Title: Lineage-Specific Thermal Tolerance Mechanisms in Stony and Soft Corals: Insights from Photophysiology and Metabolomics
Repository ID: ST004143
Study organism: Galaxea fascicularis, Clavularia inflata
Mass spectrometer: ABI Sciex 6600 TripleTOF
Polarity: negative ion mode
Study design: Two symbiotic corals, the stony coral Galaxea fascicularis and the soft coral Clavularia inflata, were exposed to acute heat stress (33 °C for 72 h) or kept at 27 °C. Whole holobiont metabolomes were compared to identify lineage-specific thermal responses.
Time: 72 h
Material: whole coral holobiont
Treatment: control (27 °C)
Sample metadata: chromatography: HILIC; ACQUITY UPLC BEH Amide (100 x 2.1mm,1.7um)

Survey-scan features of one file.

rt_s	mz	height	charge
477	92.025	2.2e7	-
477	83.025	1.8e7	-
482	92.025	2.1e7	-
483	217.003	1.6e7	-
484	85.004	5.0e7	-
484	83.025	1.9e7	-
489	92.025	2.0e7	-
489	83.025	1.9e7	-
490	116.929	1.4e7	-
494	116.929	1.7e7	-
495	194.906	3.5e7	-
501	85.004	4.8e7	-
502	92.025	1.9e7	-
508	92.025	1.7e7	-
520	85.004	4.4e7	-
530	83.025	1.6e7	-
533	92.025	1.4e7	-
537	85.004	4.1e7	-
537	83.025	1.5e7	-
545	92.025	1.4e7	-
545	83.025	1.5e7	-
553	92.025	1.4e7	-
553	83.025	1.4e7	-
555	85.004	4.1e7	-
561	83.025	1.4e7	-
562	85.004	4.1e7	-
565	83.025	1.4e7	-
569	92.025	1.4e7	-
572	92.025	1.4e7	-
579	85.004	4.0e7	-
579	92.025	1.4e7	-
580	201.026	2.5e7	-
581	83.025	1.4e7	-
589	172.958	3.8e7	-
590	154.947	1.8e7	-
593	92.025	2.3e7	-
593	83.025	1.8e7	-
595	85.004	5.3e7	-
595	83.025	1.9e7	-
598	92.025	2.7e7	-
604	83.025	1.8e7	-
608	92.025	3.3e7	-
610	85.004	6.5e7	-
613	91.030	1.9e7	1
613	83.025	1.7e7	-
613	87.020	1.4e7	1
614	92.025	4.1e7	1
615	85.004	7.5e7	-
615	91.030	1.9e7	-
620	126.970	2.4e7	-
622	92.025	3.2e7	-
625	83.025	2.1e7	-
628	126.970	3.1e7	-
628	116.929	1.7e7	-
628	106.041	1.4e7	-
631	126.970	2.9e7	-
631	116.929	2.0e7	-
635	92.025	3.1e7	-
638	85.004	7.0e7	-
638	92.025	3.3e7	-
638	83.025	2.1e7	-
645	92.025	3.3e7	-
649	85.004	7.4e7	-
649	91.030	1.7e7	-
655	106.041	1.4e7	-
656	85.004	7.6e7	-
658	83.025	2.3e7	-
660	126.970	2.4e7	-
662	92.025	3.3e7	-
662	83.025	2.2e7	-
668	116.929	1.4e7	-
668	126.970	2.6e7	-
672	126.970	2.9e7	-
674	85.004	8.3e7	-
687	92.025	3.0e7	-
688	83.025	2.6e7	-
691	85.004	8.3e7	-
691	92.025	2.9e7	-
691	83.025	2.6e7	-
692	126.970	2.8e7	-
694	126.970	2.8e7	-
698	85.004	8.6e7	-
699	92.025	3.0e7	-
699	116.929	2.2e7	-
700	126.970	3.0e7	-
706	85.004	8.5e7	-
706	83.025	2.7e7	-
